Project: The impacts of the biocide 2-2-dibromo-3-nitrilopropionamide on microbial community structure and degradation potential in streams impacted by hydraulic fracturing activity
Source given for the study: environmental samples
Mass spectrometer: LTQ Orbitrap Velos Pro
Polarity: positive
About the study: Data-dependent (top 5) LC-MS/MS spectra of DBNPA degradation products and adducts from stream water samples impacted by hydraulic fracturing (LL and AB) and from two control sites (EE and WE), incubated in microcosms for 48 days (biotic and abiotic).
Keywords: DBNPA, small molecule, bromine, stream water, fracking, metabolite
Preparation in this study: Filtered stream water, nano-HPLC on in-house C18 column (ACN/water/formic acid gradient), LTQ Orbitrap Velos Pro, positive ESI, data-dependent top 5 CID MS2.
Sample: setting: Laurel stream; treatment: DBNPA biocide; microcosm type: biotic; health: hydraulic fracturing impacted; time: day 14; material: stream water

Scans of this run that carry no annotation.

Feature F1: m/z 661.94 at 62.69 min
644.4941	159
643.4905	999
562.3963	725
561.4123	128
452.3598	850
436.3172	513
435.3332	304
337.2123	132
336.2282	333
326.2804	273

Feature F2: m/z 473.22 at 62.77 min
455.2092	999
391.2957	498
375.2917	28
373.2850	789
355.2746	27

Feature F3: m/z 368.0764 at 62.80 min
351.0694	999
350.0660	534
337.2122	794
242.1751	44
228.1595	38
227.1752	24
210.1489	56

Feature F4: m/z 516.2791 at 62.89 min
499.1301	60
471.2218	999
445.7019	62
397.1511	50
384.3638	49
348.7442	52
338.1502	49
251.1237	45
231.1657	48
187.9342	63

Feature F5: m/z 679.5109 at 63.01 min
662.5087	423
661.5054	999
643.4949	72
562.3993	71
452.3625	112
436.3202	56
435.3359	237
336.2303	117
326.2824	63
209.1663	59

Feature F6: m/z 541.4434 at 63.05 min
523.1137	999
485.1809	62
476.6773	58
453.3440	467
435.1541	67
365.0906	61
312.9334	69
251.9026	69
245.7652	59
201.1022	784

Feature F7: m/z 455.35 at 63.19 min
437.3414	999
436.3386	930
435.3352	58
338.2362	56
337.2332	212
336.2297	54
227.1959	63
226.1926	68
210.1693	211
209.1659	230

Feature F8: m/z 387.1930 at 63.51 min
370.2419	999
370.0832	22
369.2384	624
356.2263	244
355.2228	175
338.2158	189
337.2120	105
332.1339	606
331.1304	196
227.1751	25

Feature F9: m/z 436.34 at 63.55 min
418.3258	413
417.3222	232
337.2318	972
336.2283	999
227.1949	253
226.1915	559
211.1522	89
210.1683	134
210.1490	210
209.1650	261

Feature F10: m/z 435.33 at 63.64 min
417.3246	335
336.2299	999
335.2459	61
309.2554	29
228.1607	38
226.1927	434
210.1501	151
209.1661	195
182.1550	23

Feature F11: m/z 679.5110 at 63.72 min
662.5094	194
661.5057	999
643.4952	80
562.4001	77
452.3628	119
436.3200	59
435.3362	202
336.2305	112
326.2826	64
209.1664	57

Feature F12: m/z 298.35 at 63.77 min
298.3469	999
290.0822	63
289.0789	514
286.2298	11
222.7867	13
121.0597	10
108.0443	43
93.0571	18
